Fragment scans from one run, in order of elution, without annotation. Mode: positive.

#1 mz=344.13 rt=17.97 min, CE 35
strong (>30%): 325.865 332.294 327.406
medium (5-30%): 248.196 338.021 307.938 242.274 181.977
weak (<5%): 335.058 163.957 288.878 204.831 303.032 244.048 130.134

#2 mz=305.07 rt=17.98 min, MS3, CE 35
strong (>30%): 245.191
medium (5-30%): 275.376 244.566 203.052 274.727 269.287
weak (<5%): 287.190 184.985

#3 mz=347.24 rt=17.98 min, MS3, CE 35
strong (>30%): 203.089 317.313 185.185 328.881

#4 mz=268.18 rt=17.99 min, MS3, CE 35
strong (>30%): 212.152
weak (<5%): 213.037 224.265

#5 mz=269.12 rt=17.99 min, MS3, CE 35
strong (>30%): 213.048 212.062
medium (5-30%): 253.199
weak (<5%): 195.927

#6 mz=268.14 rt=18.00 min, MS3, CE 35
strong (>30%): 212.122
medium (5-30%): 252.064

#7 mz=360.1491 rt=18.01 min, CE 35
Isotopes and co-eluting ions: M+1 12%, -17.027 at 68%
strong (>30%): 342.948
medium (5-30%): 324.964 306.735
weak (<5%): 162.835 180.939

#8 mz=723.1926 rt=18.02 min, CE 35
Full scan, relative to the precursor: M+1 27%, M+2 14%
strong (>30%): 381.193
medium (5-30%): 704.377 213.803 522.086 623.806 603.374 476.998 502.317

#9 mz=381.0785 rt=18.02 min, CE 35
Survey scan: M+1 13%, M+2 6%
strong (>30%): 172.473 363.309

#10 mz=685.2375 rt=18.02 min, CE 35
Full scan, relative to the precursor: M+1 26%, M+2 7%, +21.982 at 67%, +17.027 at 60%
strong (>30%): 667.616 365.188 668.219
medium (5-30%): 343.136 471.412 486.854 424.353

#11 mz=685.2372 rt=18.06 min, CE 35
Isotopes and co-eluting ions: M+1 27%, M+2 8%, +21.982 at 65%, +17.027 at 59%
strong (>30%): 666.940 504.944 342.854 648.782
medium (5-30%): 486.797 324.955 429.030 567.009 323.763 504.015 547.046
weak (<5%): 400.128 430.033 667.594

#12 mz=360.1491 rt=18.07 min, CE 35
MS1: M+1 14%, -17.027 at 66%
strong (>30%): 342.893
medium (5-30%): 324.822
weak (<5%): 163.001

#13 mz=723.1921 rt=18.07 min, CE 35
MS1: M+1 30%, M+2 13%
strong (>30%): 381.324
medium (5-30%): 677.172

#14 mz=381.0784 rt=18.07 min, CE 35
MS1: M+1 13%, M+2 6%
strong (>30%): 342.143 363.347 338.283 260.923 360.395 357.887 375.290 306.984 362.318
medium (5-30%): 349.399

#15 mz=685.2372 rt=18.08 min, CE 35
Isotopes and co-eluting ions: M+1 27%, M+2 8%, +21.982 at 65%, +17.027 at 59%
strong (>30%): 343.815 636.779 668.003 358.661 255.211 325.122 595.752 402.269
medium (5-30%): 325.886 342.807 600.004 597.163 487.196 655.198 429.497 650.164

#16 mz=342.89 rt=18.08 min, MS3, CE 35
strong (>30%): 324.992
medium (5-30%): 144.959

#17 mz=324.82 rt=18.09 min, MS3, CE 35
strong (>30%): 300.546 163.217 271.224

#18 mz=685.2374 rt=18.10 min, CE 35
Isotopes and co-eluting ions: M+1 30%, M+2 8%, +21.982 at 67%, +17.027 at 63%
strong (>30%): 342.942 666.584 325.278 648.834
medium (5-30%): 603.419 646.898 252.955 504.918 667.372 565.062

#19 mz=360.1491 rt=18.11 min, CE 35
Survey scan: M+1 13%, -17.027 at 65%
strong (>30%): 342.942
medium (5-30%): 324.993
weak (<5%): 324.329 162.852 288.847

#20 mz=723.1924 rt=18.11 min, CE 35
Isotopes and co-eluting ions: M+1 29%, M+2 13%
strong (>30%): 381.132 552.241
medium (5-30%): 602.883

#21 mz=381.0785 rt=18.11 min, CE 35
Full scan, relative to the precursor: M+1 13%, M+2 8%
strong (>30%): 283.055 353.028 357.863 335.345 179.831 169.063
medium (5-30%): 363.218

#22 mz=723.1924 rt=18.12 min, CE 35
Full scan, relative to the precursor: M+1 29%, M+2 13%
strong (>30%): 328.373

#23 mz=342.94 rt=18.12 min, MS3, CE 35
strong (>30%): 324.815
medium (5-30%): 163.119

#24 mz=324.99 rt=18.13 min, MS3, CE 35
strong (>30%): 162.989
medium (5-30%): 210.059

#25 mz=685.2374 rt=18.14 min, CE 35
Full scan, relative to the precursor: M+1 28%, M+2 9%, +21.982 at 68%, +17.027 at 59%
strong (>30%): 486.885 666.704 343.045
medium (5-30%): 591.696 324.902 672.543

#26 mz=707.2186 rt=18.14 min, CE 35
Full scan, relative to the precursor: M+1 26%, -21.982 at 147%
strong (>30%): 365.135

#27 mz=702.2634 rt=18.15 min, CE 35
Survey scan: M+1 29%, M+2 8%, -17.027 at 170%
strong (>30%): 336.687 604.625 502.228

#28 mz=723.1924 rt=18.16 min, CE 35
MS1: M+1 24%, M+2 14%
strong (>30%): 381.375 382.201
medium (5-30%): 522.704 590.208 502.581 709.162 559.728

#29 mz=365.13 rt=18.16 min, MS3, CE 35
strong (>30%): 347.270 305.169
medium (5-30%): 203.004 245.098
weak (<5%): 275.095

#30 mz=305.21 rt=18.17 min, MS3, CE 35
strong (>30%): 245.163
medium (5-30%): 185.169
weak (<5%): 275.118

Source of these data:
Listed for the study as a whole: food metagenome, blank sample
MS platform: LTQ-FT (Thermo Fisher Scientific)
Sample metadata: organism: food metagenome; food: Yogurt
Dataset: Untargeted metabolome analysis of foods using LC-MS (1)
